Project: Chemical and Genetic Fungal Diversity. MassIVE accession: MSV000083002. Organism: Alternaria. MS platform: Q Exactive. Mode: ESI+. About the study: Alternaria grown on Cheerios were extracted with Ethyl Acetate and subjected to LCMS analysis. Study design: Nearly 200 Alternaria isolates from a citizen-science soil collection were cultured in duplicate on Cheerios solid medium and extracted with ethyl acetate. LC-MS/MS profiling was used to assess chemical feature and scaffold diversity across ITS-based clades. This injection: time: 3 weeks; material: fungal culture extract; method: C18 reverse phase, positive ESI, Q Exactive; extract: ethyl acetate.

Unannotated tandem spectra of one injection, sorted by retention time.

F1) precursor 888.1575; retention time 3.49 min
# strong, over 20%
290.0235,504.0869,522.0977,536.0767,549.0842
# medium, 5 to 20%
476.0919,518.0659,523.1038,531.0737,554.0864

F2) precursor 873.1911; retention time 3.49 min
# strong, over 20%
291.0539,309.0644,335.0435,353.0541,533.1119,551.1227,595.1119
# medium, 5 to 20%
489.1220,552.1260,596.1152

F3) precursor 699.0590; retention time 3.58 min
# strong, over 20%
217.0859,243.0654,289.0159,307.0264,333.0054,351.0161,513.0633,531.0750,575.0620,593.0737

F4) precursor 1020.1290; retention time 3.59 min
# strong, over 20%
531.0736,574.0552,575.0595,593.0734,699.0621
# medium, 5 to 20%
503.0399,530.0656,557.0516,637.0613,680.0446

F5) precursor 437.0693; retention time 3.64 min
# strong, over 20%
299.0702,316.0728,437.0691
# medium, 5 to 20%
287.0704,300.0737,315.0653,317.0796

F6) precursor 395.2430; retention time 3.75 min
# strong, over 20%
95.0492,109.1013,123.0442,145.1013,187.1482,327.1955,341.2109,359.2221,377.2326,395.2463

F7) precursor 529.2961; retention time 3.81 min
# strong, over 20%
163.0727,165.0884,177.0884,195.0990,207.0990,239.1252,283.1515
# medium, 5 to 20%
223.1303,225.1096,253.1409

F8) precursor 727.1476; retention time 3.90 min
# strong, over 20%
257.0808,275.0915,287.0703,315.0652,316.0721,317.0798,371.0370,399.0320,435.0532
# medium, 5 to 20%
417.0428

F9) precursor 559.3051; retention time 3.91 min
# strong, over 20%
163.0727,165.0884,177.0884,195.0990,207.0990,223.1303,225.1095,239.1251,283.1515,433.2166

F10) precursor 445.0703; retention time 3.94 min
# strong, over 20%
296.0557,310.0710,342.0624,344.0585,353.0768,399.0822,445.0697
# medium, 5 to 20%
305.1727,311.0760,426.2722

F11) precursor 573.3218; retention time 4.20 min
# strong, over 20%
177.0884,207.0990,283.1515,301.1619
# medium, 5 to 20%
163.0727,165.0884,195.0991,239.1250,269.1358,315.1776

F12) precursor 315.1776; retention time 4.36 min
# strong, over 20%
177.0884,207.0990
# medium, 5 to 20%
253.1409,283.1520

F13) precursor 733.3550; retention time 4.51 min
# strong, over 20%
413.1933
# medium, 5 to 20%
259.1306,414.1967

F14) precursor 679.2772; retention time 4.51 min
# strong, over 20%
237.0799,359.1164,377.1271,679.2777
# medium, 5 to 20%
179.1068,255.0906,319.1540,378.1305,400.1430
# weak, up to 5%
343.0271

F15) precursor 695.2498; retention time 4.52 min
# strong, over 20%
267.0316,357.0774,375.0886,393.0995,695.2489
# medium, 5 to 20%
329.0834,356.0705,376.0918,394.1026,416.1155

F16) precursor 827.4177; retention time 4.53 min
# strong, over 20%
413.1933,437.2157
# medium, 5 to 20%
259.1305,414.1967,438.2187

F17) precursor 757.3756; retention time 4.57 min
# strong, over 20%
343.1514,437.2158
# medium, 5 to 20%
203.1043,438.2187

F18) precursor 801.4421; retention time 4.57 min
# strong, over 20%
247.1669,387.2140,434.2072,437.2156
# medium, 5 to 20%
388.2176,434.7087,438.2186

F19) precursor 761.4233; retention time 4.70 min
# strong, over 20%
401.2301
# medium, 5 to 20%
247.1669,383.1824,402.2335,440.2342
# weak, up to 5%
177.0523,415.2083,439.2316

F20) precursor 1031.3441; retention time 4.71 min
# strong, over 20%
420.0712,547.1349
# medium, 5 to 20%
208.0029,232.9869,273.0182,293.0080,333.0390,360.0501,460.1023,548.1381

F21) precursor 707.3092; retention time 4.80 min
# strong, over 20%
373.1323,391.1428,707.3094
# medium, 5 to 20%
237.0799,255.0904,313.1111,331.1218,392.1461,414.1588,527.1960

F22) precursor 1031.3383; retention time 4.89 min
# strong, over 20%
420.0714,547.1351
# medium, 5 to 20%
208.0031,232.9870,273.0183,293.0081,333.0393,360.0502,460.1027,548.1385

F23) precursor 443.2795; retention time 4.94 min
# strong, over 20%
85.0658,113.0598,283.1695,303.1930,311.2005,367.2266,407.2580,408.2613,425.2683,443.2859

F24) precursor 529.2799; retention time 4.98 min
# strong, over 20%
265.1590,407.2581,471.2379,529.2759
# medium, 5 to 20%
85.0649,113.0598,295.2056,311.2007,349.2160,511.2684

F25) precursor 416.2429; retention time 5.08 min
# strong, over 20%
58.0654,84.0444,152.0343,173.1326,188.0555,210.1127,229.1952,312.1705,370.2379,398.2325

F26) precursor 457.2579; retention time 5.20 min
# strong, over 20%
303.1930,421.2355,439.2425,457.2559
# medium, 5 to 20%
181.1337,189.0911,304.1965,325.1798,403.2246,422.2387

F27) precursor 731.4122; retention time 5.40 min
# strong, over 20%
245.1513,369.2036,385.1985
# medium, 5 to 20%
163.0366,229.1565,370.2072,386.2020

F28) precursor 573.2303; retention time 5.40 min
# strong, over 20%
163.0728,165.0885,195.0991,271.0603,465.1518
# medium, 5 to 20%
255.0653,315.0874,435.1414,466.1545,541.2051

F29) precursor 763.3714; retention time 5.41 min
# strong, over 20%
279.1270,297.1375,401.1638,419.1743,763.3707
# medium, 5 to 20%
302.1429,385.1988,417.1342,420.1776,442.1903

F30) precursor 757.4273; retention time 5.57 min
# strong, over 20%
383.2193,397.1984
# medium, 5 to 20%
177.0523,229.1564,243.1357,398.2017

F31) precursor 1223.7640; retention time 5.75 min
# strong, over 20%
616.3669,630.3821
# medium, 5 to 20%
617.3699,631.3853

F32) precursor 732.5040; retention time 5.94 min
# strong, over 20%
60.0447,318.3003
# medium, 5 to 20%
282.2794,300.2899,319.3036

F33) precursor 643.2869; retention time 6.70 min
# strong, over 20%
177.0523,365.2085
# medium, 5 to 20%
257.0786,301.0683,366.2118

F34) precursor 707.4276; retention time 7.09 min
# strong, over 20%
177.0523,365.2085
# medium, 5 to 20%
366.2119

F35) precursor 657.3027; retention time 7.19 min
# strong, over 20%
177.0523,229.1565,297.0734,383.2192,503.2408,657.3023
# medium, 5 to 20%
315.0840,365.2087,384.2223,504.2442

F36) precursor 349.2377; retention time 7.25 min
# strong, over 20%
81.0700,95.0493,95.0857,109.1013,123.0442,141.0548,221.1170,313.2155,331.2254,349.2416

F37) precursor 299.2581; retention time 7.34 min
# strong, over 20%
57.0702,69.0700,71.0857,81.0700,83.0856,95.0856,97.1013,109.1013,141.1275,299.2613

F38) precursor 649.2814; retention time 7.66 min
# strong, over 20%
608.2545,609.2566
# medium, 5 to 20%
649.2807

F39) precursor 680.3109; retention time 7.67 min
# strong, over 20%
412.1569,438.1448,465.1321,609.2615,610.2647,637.2932,680.3103
# medium, 5 to 20%
364.0719,421.1429,466.1349

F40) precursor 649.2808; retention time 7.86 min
# strong, over 20%
608.2545,649.2806
# medium, 5 to 20%
609.2567

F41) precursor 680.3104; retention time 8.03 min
# strong, over 20%
412.1570,438.1447,465.1320,609.2616,637.2930,680.3102
# medium, 5 to 20%
364.0718,421.1423,466.1349,610.2643

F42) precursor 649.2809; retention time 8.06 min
# strong, over 20%
608.2544,609.2566
# medium, 5 to 20%
649.2807

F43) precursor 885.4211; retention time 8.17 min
# strong, over 20%
608.2542,609.2565,649.2803
# medium, 5 to 20%
650.2830

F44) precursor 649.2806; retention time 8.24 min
# strong, over 20%
608.2544,649.2787
# medium, 5 to 20%
609.2567

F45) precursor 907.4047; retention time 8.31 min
# strong, over 20%
282.1466,299.1488,613.2327,907.4033
# medium, 5 to 20%
280.1310,298.1415,608.2549
# weak, up to 5%
283.1505,372.0865,614.2358

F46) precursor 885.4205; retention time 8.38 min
# strong, over 20%
608.2543,609.2566,649.2806
# medium, 5 to 20%
650.2835

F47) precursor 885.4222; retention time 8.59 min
# strong, over 20%
608.2542,609.2565,649.2803
# medium, 5 to 20%
650.2830

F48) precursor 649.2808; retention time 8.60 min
# strong, over 20%
608.2543,609.2566
# medium, 5 to 20%
649.2805

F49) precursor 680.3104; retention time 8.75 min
# strong, over 20%
412.1568,438.1444,465.1319,609.2615,637.2929,680.3107
# medium, 5 to 20%
364.0715,421.1417,466.1345,610.2645

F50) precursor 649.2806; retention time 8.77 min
# strong, over 20%
608.2543,649.2808
# medium, 5 to 20%
609.2565

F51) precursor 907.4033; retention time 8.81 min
# strong, over 20%
282.1465,299.1488,907.4028
# medium, 5 to 20%
280.1308,298.1413,608.2540,613.2324
# weak, up to 5%
283.1498,372.0873,614.2352

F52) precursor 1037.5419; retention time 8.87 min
# strong, over 20%
184.0735,608.2542,742.3632,760.3726,761.3760
# medium, 5 to 20%
518.2073,609.2563,649.2803,671.3140,743.3663

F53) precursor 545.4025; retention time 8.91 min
# strong, over 20%
169.0431,177.0885,207.0990
# medium, 5 to 20%
185.0810,253.1409,283.1514,329.1931,437.3235

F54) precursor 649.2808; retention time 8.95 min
# strong, over 20%
608.2545,609.2566,649.2811

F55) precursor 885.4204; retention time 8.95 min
# strong, over 20%
608.2543,609.2565,649.2804
# medium, 5 to 20%
650.2828

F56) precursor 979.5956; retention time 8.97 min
# strong, over 20%
537.3036,699.3549,979.5952
# medium, 5 to 20%
365.1052,538.3068,700.3580
# weak, up to 5%
306.2792,347.0948,421.1314,817.5427

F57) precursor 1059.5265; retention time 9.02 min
# strong, over 20%
450.2614,608.2545,648.2466,1059.5249
# medium, 5 to 20%
184.0735,236.0895,282.1465,299.1495,523.1871,649.2625

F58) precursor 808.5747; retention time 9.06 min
# strong, over 20%
184.0735
# medium, 5 to 20%
86.0965,146.9819,222.0891
# weak, up to 5%
59.0732

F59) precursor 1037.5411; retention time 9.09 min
# strong, over 20%
184.0735,608.2543,742.3631,760.3730
# medium, 5 to 20%
609.2570,649.2797,671.3138,689.3233,743.3668,761.3763

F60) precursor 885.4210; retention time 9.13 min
# strong, over 20%
608.2542,609.2564,649.2803
# medium, 5 to 20%
650.2829

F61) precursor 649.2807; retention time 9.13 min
# strong, over 20%
608.2541,649.2825
# medium, 5 to 20%
609.2563

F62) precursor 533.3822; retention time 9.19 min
# strong, over 20%
177.0547,533.3807
# medium, 5 to 20%
145.0285,195.0994
# weak, up to 5%
178.0579

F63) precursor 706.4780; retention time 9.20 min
# strong, over 20%
120.9662,401.2063
# medium, 5 to 20%
279.0864,402.2097,706.4771
# weak, up to 5%
689.4034

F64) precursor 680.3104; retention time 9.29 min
# strong, over 20%
412.1570,438.1446,465.1320,609.2615,610.2646,637.2931,680.3106
# medium, 5 to 20%
421.1425,440.1889,466.1346

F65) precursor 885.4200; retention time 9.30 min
# strong, over 20%
608.2542,609.2563,649.2803
# medium, 5 to 20%
650.2830

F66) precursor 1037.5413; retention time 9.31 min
# strong, over 20%
608.2543,742.3632,760.3727,761.3763
# medium, 5 to 20%
184.0735,518.2077,649.2798,671.3138,689.3235,743.3664

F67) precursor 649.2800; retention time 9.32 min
# strong, over 20%
608.2543,649.2806
# medium, 5 to 20%
609.2564

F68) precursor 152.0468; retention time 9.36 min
# strong, over 20%
88.0042,111.0201,112.0178
# medium, 5 to 20%
89.0019,97.0096,100.0141,115.9640

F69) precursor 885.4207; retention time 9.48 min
# strong, over 20%
608.2538,609.2560,649.2799
# medium, 5 to 20%
650.2828

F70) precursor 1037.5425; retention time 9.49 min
# strong, over 20%
608.2542,742.3632,760.3728,761.3760
# medium, 5 to 20%
518.2074,529.1992,649.2800,671.3137,689.3233,743.3665

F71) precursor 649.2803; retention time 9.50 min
# strong, over 20%
608.2546,649.2811
# medium, 5 to 20%
163.0353,609.2566

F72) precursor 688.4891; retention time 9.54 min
# strong, over 20%
534.4283,535.4316,688.4894
# medium, 5 to 20%
308.2947,309.2983,344.2560,346.2714

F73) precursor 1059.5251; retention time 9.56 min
# strong, over 20%
450.2612,608.2538,648.2458,1059.5239
# medium, 5 to 20%
236.0892,282.1463,299.1488,523.1863,649.2624,782.3539

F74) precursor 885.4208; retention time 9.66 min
# strong, over 20%
608.2541,609.2564,649.2803
# medium, 5 to 20%
650.2830

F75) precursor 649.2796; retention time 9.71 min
# strong, over 20%
608.2544,649.2805
# medium, 5 to 20%
74.0952,609.2564

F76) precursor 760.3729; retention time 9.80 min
# strong, over 20%
184.0734,760.3729
# medium, 5 to 20%
86.0964,529.1996,671.3138,689.3234
# weak, up to 5%
124.9999,545.1949

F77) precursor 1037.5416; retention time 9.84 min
# strong, over 20%
608.2540,742.3629,760.3724
# medium, 5 to 20%
518.2073,529.1987,649.2798,671.3135,689.3229,743.3666,761.3757

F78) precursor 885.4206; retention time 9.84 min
# strong, over 20%
608.2539,609.2562,649.2800
# medium, 5 to 20%
650.2829

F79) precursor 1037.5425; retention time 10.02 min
# strong, over 20%
608.2541,742.3630,760.3726,761.3759
# medium, 5 to 20%
518.2075,529.1990,649.2800,671.3137,689.3234,743.3659

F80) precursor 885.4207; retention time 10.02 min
# strong, over 20%
608.2542,609.2563,649.2802
# medium, 5 to 20%
650.2833

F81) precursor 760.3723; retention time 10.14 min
# strong, over 20%
184.0735,529.1998,671.3145,689.3242,760.3733
# medium, 5 to 20%
86.0965,334.1100,433.2148,545.1949,690.3268

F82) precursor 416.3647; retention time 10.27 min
# strong, over 20%
150.0676,151.0754,191.1068,416.3649
# medium, 5 to 20%
152.0828
# weak, up to 5%
164.0833,177.0911

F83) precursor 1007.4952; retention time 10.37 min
# strong, over 20%
608.2543,609.2564,649.2804
# medium, 5 to 20%
650.2831

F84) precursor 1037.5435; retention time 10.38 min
# strong, over 20%
608.2542,742.3632,760.3728,761.3763
# medium, 5 to 20%
518.2076,529.1990,649.2798,671.3140,689.3233,743.3667

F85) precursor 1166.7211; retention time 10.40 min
# strong, over 20%
608.2542,649.2805
# medium, 5 to 20%
609.2555,650.2831

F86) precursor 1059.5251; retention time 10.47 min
# strong, over 20%
450.2620,608.2548,648.2464,1059.5248
# medium, 5 to 20%
236.0894,282.1465,523.1859,609.2587,649.2613,765.3511

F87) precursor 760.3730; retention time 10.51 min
# strong, over 20%
184.0735,529.1997,671.3145,689.3237,760.3732
# medium, 5 to 20%
86.0965,334.1102,433.2152,545.1949,672.3169

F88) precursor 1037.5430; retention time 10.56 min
# strong, over 20%
608.2542,742.3631,760.3726,761.3760
# medium, 5 to 20%
518.2076,529.1990,649.2801,671.3140,689.3234,743.3666

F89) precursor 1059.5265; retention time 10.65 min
# strong, over 20%
450.2614,608.2541,648.2463,1059.5248
# medium, 5 to 20%
236.0894,282.1466,299.1490,523.1867,649.2639,782.3550

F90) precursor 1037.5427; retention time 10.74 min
# strong, over 20%
608.2544,742.3633,760.3728,761.3759
# medium, 5 to 20%
518.2078,529.1996,649.2801,671.3140,689.3239,743.3663

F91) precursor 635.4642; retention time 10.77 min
# strong, over 20%
495.4176,635.4642
# medium, 5 to 20%
163.0367,496.4210

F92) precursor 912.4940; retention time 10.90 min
# strong, over 20%
412.1569,430.1675,484.2144,501.2174,502.2248,525.2413,697.3134,841.4435,869.4756,912.4941

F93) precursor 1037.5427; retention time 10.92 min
# strong, over 20%
608.2543,742.3631,760.3726
# medium, 5 to 20%
518.2075,529.1994,649.2800,671.3141,689.3232,743.3659,761.3757

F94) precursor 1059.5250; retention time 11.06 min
# strong, over 20%
450.2614,608.2540,648.2463,1059.5244
# medium, 5 to 20%
236.0893,282.1466,299.1488,523.1866,609.2571,649.2632

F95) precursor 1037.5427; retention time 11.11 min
# strong, over 20%
608.2543,742.3633,760.3728,761.3762
# medium, 5 to 20%
518.2075,529.1992,649.2801,671.3143,689.3237,743.3669

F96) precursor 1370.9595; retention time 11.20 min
# strong, over 20%
439.2028,495.2657,496.2693,551.3289,552.3321,607.3908,608.3944,663.4530,664.4565
# medium, 5 to 20%
440.2064

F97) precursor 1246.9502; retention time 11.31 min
# strong, over 20%
584.5012,685.4345
# medium, 5 to 20%
585.5044,686.4381

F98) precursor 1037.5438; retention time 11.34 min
# strong, over 20%
518.2076,608.2540,742.3630,760.3725
# medium, 5 to 20%
529.1985,649.2794,671.3134,689.3234,743.3660,761.3753

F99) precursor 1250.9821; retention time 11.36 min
# strong, over 20%
306.2789,308.2945,324.2894,439.2028,495.2656,551.3286,607.3907
# medium, 5 to 20%
326.3051,383.1403,663.4527

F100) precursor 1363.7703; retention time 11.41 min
# strong, over 20%
412.1569,484.2144,502.2250,841.4430,1363.7687
# medium, 5 to 20%
525.2418,697.3136,769.3857,869.4730,912.4929
